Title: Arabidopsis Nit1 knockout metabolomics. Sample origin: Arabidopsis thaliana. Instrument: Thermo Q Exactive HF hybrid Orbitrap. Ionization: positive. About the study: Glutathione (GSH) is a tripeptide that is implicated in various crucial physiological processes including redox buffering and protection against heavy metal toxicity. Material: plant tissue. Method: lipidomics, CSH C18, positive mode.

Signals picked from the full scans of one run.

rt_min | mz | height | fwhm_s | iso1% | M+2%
3.17 | 489.2806 | 1.6e6 | 4 | 31 | -
3.17 | 528.3408 | 5.1e5 | 3 | - | -
3.18 | 567.4421 | 6.1e5 | 2 | - | -
3.18 | 849.4539 | 5.2e5 | 2 | - | -
3.18 | 650.4642 | 5.1e5 | 2 | 60 | -
3.19 | 852.5764 | 2.5e6 | 3 | 60 | 18
3.19 | 822.5658 | 1.9e6 | 4 | 52 | 14
3.19 | 826.5211 | 1.6e6 | 2 | 47 | -
3.19 | 428.7889 | 8.0e5 | 3 | 78 | -
3.19 | 803.4927 | 4.7e5 | 3 | - | -
3.19 | 214.0803 | 1.2e6 | 44 | - | -
3.20 | 523.3612 | 7.9e5 | 5 | - | -
3.20 | 420.7915 | 6.2e5 | 3 | - | -
3.20 | 518.4059 | 5.3e5 | 3 | 38 | -
3.20 | 359.3161 | 4.5e5 | 2 | - | -
3.21 | 828.4943 | 2.9e6 | 2 | 50 | -
3.21 | 833.4496 | 8.5e5 | 2 | 44 | -
3.21 | 150.3536 | 6.2e5 | 3 | - | -
3.21 | 855.4310 | 5.2e5 | 2 | - | -
3.21 | 985.5715 | 4.7e5 | 2 | - | -
3.21 | 324.2173 | 1.5e6 | 5 | - | -
3.21 | 457.2872 | 8.2e5 | 2 | - | -
3.21 | 784.5132 | 7.7e5 | 2 | 30 | -
3.21 | 688.4536 | 7.1e5 | 2 | - | -
3.22 | 796.5494 | 3.3e6 | 5 | 49 | -
3.22 | 301.1413 | 2.6e6 | 5 | 20 | -
3.22 | 786.4846 | 2.5e6 | 3 | 36 | -
3.22 | 666.4717 | 1.9e6 | 2 | 43 | -
3.22 | 436.3425 | 8.2e5 | 5 | - | -
3.22 | 366.2643 | 7.3e5 | 22 | - | -
3.22 | 722.4766 | 7.0e5 | 2 | 51 | -
3.22 | 818.5306 | 5.9e5 | 4 | 34 | -
3.22 | 754.4665 | 4.8e5 | 2 | - | -
3.23 | 413.2668 | 1.5e6 | 6 | 27 | -
3.23 | 830.5553 | 1.3e6 | 3 | 57 | 13
3.23 | 441.7968 | 1.2e6 | 3 | 56 | -
3.23 | 975.5660 | 8.8e5 | 3 | 52 | 28
3.23 | 433.7993 | 7.7e5 | 3 | 60 | -
3.23 | 565.4046 | 5.4e5 | 3 | 47 | -
3.24 | 181.1225 | 1.8e6 | 3 | 11 | -
3.24 | 806.4570 | 1.6e6 | 2 | 47 | -
3.24 | 820.5497 | 1.5e6 | 10 | 57 | -
3.24 | 410.7785 | 1.1e6 | 4 | 60 | -
3.24 | 190.6196 | 9.1e5 | 2 | - | -
3.24 | 206.0896 | 6.7e5 | 54 | - | -
3.24 | 1077.5782 | 6.5e5 | 2 | - | -
3.24 | 190.6251 | 5.6e5 | 2 | - | -
3.24 | 209.0810 | 4.6e5 | 3 | - | -
3.25 | 829.5085 | 4.6e6 | 3 | 46 | 14
3.25 | 812.5446 | 4.2e6 | 4 | 32 | -
3.25 | 848.5810 | 2.5e6 | 5 | 49 | 16
3.25 | 1071.5693 | 2.4e6 | 2 | 160 | -
3.25 | 527.3374 | 2.1e6 | 3 | 36 | -
3.25 | 795.5374 | 2.0e6 | 3 | - | -
3.25 | 567.4206 | 1.9e6 | 2 | - | -
3.25 | 810.5284 | 1.6e6 | 3 | 53 | -
3.25 | 847.5199 | 1.0e6 | 2 | - | -
3.25 | 842.5618 | 6.5e5 | 2 | - | -
3.25 | 786.5282 | 6.4e5 | 2 | - | -
3.25 | 783.4662 | 6.1e5 | 2 | - | -
3.25 | 1077.9125 | 5.7e5 | 2 | - | -
3.25 | 549.3196 | 5.6e5 | 5 | - | -
3.25 | 1078.2471 | 5.3e5 | 2 | - | -
3.25 | 792.5165 | 4.5e5 | 2 | - | -
3.26 | 298.3108 | 5.3e5 | 2 | - | -
3.27 | 489.3134 | 1.7e6 | 2 | 25 | -
3.27 | 611.4677 | 1.6e6 | 3 | 45 | 11
3.27 | 506.3396 | 5.3e5 | 2 | 27 | -
3.27 | 780.5259 | 4.6e6 | 2 | 47 | 11
3.27 | 794.5342 | 4.1e6 | 3 | - | -
3.27 | 397.2718 | 3.1e6 | 2 | 26 | -
3.27 | 267.2685 | 2.2e6 | 2 | 15 | -
3.27 | 808.5575 | 1.4e6 | 4 | 57 | 15
3.27 | 599.4107 | 1.3e6 | 3 | - | -
3.27 | 557.4430 | 1.1e6 | 2 | - | -
3.27 | 365.3240 | 9.7e5 | 2 | - | -
3.27 | 773.5197 | 9.4e5 | 3 | 41 | -
3.27 | 140.0684 | 7.4e5 | 3 | - | -
3.27 | 660.4614 | 6.5e5 | 2 | 49 | -
3.27 | 770.4970 | 5.7e5 | 3 | 44 | -
3.27 | 285.2790 | 4.6e5 | 3 | - | -
3.28 | 806.5337 | 3.1e6 | 3 | 45 | -
3.28 | 589.4106 | 2.6e6 | 2 | 41 | 10
3.28 | 629.4032 | 2.1e6 | 2 | 37 | 9
3.28 | 682.4665 | 1.5e6 | 2 | - | -
3.28 | 856.5714 | 1.3e6 | 3 | 52 | 14
3.28 | 772.5115 | 7.0e5 | 2 | - | -
3.28 | 801.5772 | 4.5e5 | 3 | - | -
3.29 | 788.5075 | 3.4e6 | 2 | 45 | 19
3.29 | 736.4924 | 1.9e6 | 2 | 44 | -
3.29 | 790.5590 | 9.1e5 | 3 | - | -
3.29 | 776.5092 | 8.9e5 | 2 | 41 | 35
3.29 | 420.2900 | 6.1e5 | 2 | - | -
3.29 | 420.7733 | 4.8e5 | 4 | 67 | -
3.30 | 758.4734 | 4.8e5 | 2 | - | -
3.30 | 336.3265 | 3.5e6 | 2 | 24 | -
3.30 | 811.4980 | 3.1e6 | 2 | 51 | -
3.30 | 567.4206 | 2.2e6 | 2 | 43 | 7
3.30 | 787.4951 | 1.2e6 | 3 | - | -
3.30 | 262.2532 | 1.0e6 | 2 | 19 | -
3.30 | 798.5656 | 7.1e5 | 3 | - | -
3.30 | 449.2860 | 6.5e5 | 2 | - | -
3.32 | 817.4722 | 2.1e6 | 2 | 48 | 15
3.32 | 236.0740 | 9.0e5 | 95 | - | -
3.34 | 628.1958 | 2.5e6 | 2 | 50 | 35
3.34 | 882.5873 | 1.7e6 | 2 | 50 | 13
3.34 | 730.4671 | 1.6e6 | 2 | 37 | -
3.34 | 788.5445 | 1.3e6 | 2 | - | -
3.34 | 815.5283 | 9.0e5 | 2 | 42 | -
3.35 | 826.5241 | 6.4e5 | 3 | 37 | -
3.35 | 479.3529 | 1.3e6 | 2 | - | -
3.35 | 413.3419 | 9.5e5 | 2 | 31 | -
3.35 | 519.3454 | 4.8e5 | 2 | 33 | -
3.35 | 394.2954 | 4.7e5 | 2 | - | -
3.36 | 301.1414 | 5.1e6 | 8 | - | -
3.36 | 324.2174 | 1.8e6 | 8 | - | -
3.36 | 312.3265 | 1.2e6 | 2 | 22 | -
3.36 | 648.3906 | 9.4e5 | 2 | 41 | -
3.36 | 1007.5568 | 4.9e5 | 3 | 56 | -
3.37 | 401.3420 | 9.1e5 | 3 | 26 | -
3.38 | 583.3959 | 7.4e5 | 2 | 33 | -
3.38 | 302.1449 | 8.8e5 | 7 | - | -
3.39 | 854.5922 | 3.9e6 | 2 | 49 | 17
3.39 | 427.7994 | 6.1e5 | 3 | 49 | -
3.40 | 798.5646 | 1.9e6 | 5 | 42 | 12
3.40 | 765.4561 | 1.0e6 | 4 | 50 | 14
3.40 | 876.5739 | 6.2e5 | 3 | 58 | -
3.40 | 652.4797 | 5.2e5 | 2 | 41 | -
3.40 | 814.5606 | 1.7e6 | 4 | 49 | -
3.40 | 840.5400 | 1.5e6 | 3 | 56 | 15
3.40 | 584.4219 | 6.8e5 | 3 | - | -
3.42 | 830.5103 | 1.7e6 | 2 | 49 | 23
3.42 | 846.5140 | 9.4e5 | 2 | 47 | -
3.42 | 583.4155 | 8.0e5 | 3 | - | -
3.42 | 569.4569 | 6.9e5 | 2 | 38 | -
3.42 | 851.4701 | 6.7e5 | 2 | 42 | -
3.42 | 776.5091 | 6.2e5 | 2 | 29 | -
3.42 | 659.4827 | 5.5e5 | 1 | - | -
3.42 | 878.5810 | 5.2e5 | 2 | 53 | -
3.42 | 228.1052 | 4.5e5 | 94 | - | -
3.42 | 835.4647 | 4.4e5 | 2 | 66 | -
3.43 | 205.0862 | 5.0e6 | 59 | - | -
3.43 | 772.5500 | 3.6e6 | 2 | 50 | 14
3.43 | 648.3897 | 2.4e6 | 2 | 43 | -
3.43 | 442.8046 | 1.2e6 | 4 | 56 | -
3.43 | 678.4941 | 1.1e6 | 2 | - | -
3.43 | 300.1449 | 1.1e6 | 113 | - | -
3.43 | 434.8068 | 8.1e5 | 6 | 54 | -
3.43 | 412.2879 | 7.2e5 | 5 | - | -
3.43 | 258.0979 | 6.2e5 | 197 | - | -
3.43 | 582.4071 | 5.9e5 | 2 | - | -
3.43 | 209.0810 | 5.9e5 | 6 | - | -
3.43 | 795.5368 | 5.5e5 | 6 | - | -
3.44 | 850.5967 | 3.2e6 | 3 | 56 | 14
3.44 | 784.5584 | 2.9e6 | 2 | 47 | -
3.44 | 587.4672 | 1.2e6 | 2 | 46 | -
3.44 | 730.4673 | 1.1e6 | 3 | 46 | -
3.44 | 605.4794 | 7.0e5 | 2 | - | -
3.44 | 321.2581 | 4.6e5 | 3 | - | -
3.44 | 533.4146 | 4.0e6 | 2 | 49 | 10
3.44 | 459.3625 | 3.6e6 | 2 | 29 | -
3.44 | 137.8536 | 3.5e6 | 2 | - | -
3.44 | 345.2582 | 2.6e6 | 2 | 29 | -
3.44 | 549.4109 | 2.3e6 | 2 | - | -
3.44 | 137.8570 | 2.3e6 | 2 | - | -
3.44 | 788.5445 | 2.1e6 | 4 | 46 | 11
3.44 | 307.2422 | 2.0e6 | 2 | 34 | -
3.44 | 550.4137 | 1.6e6 | 2 | - | -
3.44 | 138.1044 | 1.6e6 | 2 | - | -
3.44 | 797.5531 | 1.4e6 | 3 | - | -
3.44 | 429.3159 | 1.4e6 | 2 | 29 | -
3.44 | 121.0285 | 1.4e6 | 1 | - | -
3.44 | 175.1484 | 1.1e6 | 2 | - | -
3.44 | 471.3628 | 1.0e6 | 2 | - | -
3.44 | 138.1078 | 1.0e6 | 2 | - | -
3.44 | 818.5635 | 1.0e6 | 2 | - | -
3.44 | 1119.8554 | 1.0e6 | 2 | - | -
3.44 | 128.0621 | 6.6e5 | 2 | - | -
3.44 | 333.2578 | 6.5e5 | 3 | - | -
3.44 | 193.1588 | 5.5e5 | 3 | - | -
3.44 | 135.1169 | 5.5e5 | 2 | - | -
3.44 | 267.2110 | 5.3e5 | 2 | - | -
3.44 | 141.0699 | 4.7e5 | 2 | - | -
3.44 | 1159.8458 | 4.5e5 | 2 | 65 | -
3.45 | 167.0340 | 2.7e6 | 2 | - | -
3.45 | 627.4776 | 1.5e6 | 2 | 43 | -
3.45 | 411.7864 | 1.3e6 | 7 | - | -
3.45 | 261.1488 | 1.3e6 | 2 | - | -
3.45 | 493.4093 | 1.2e6 | 2 | - | -
3.45 | 459.3225 | 7.8e5 | 2 | - | -
3.45 | 464.3739 | 7.4e5 | 3 | - | -
3.45 | 242.1209 | 6.4e5 | 35 | - | -
3.45 | 145.1014 | 5.8e5 | 2 | - | -
3.45 | 129.0699 | 5.0e5 | 3 | - | -
3.45 | 411.3050 | 4.7e5 | 2 | - | -
3.45 | 219.1744 | 4.5e5 | 2 | - | -
3.46 | 591.4174 | 3.9e6 | 3 | 52 | -
3.46 | 812.5456 | 2.7e6 | 3 | 58 | -
3.46 | 492.4047 | 2.2e6 | 3 | - | -
3.46 | 875.6320 | 1.9e6 | 2 | 137 | -
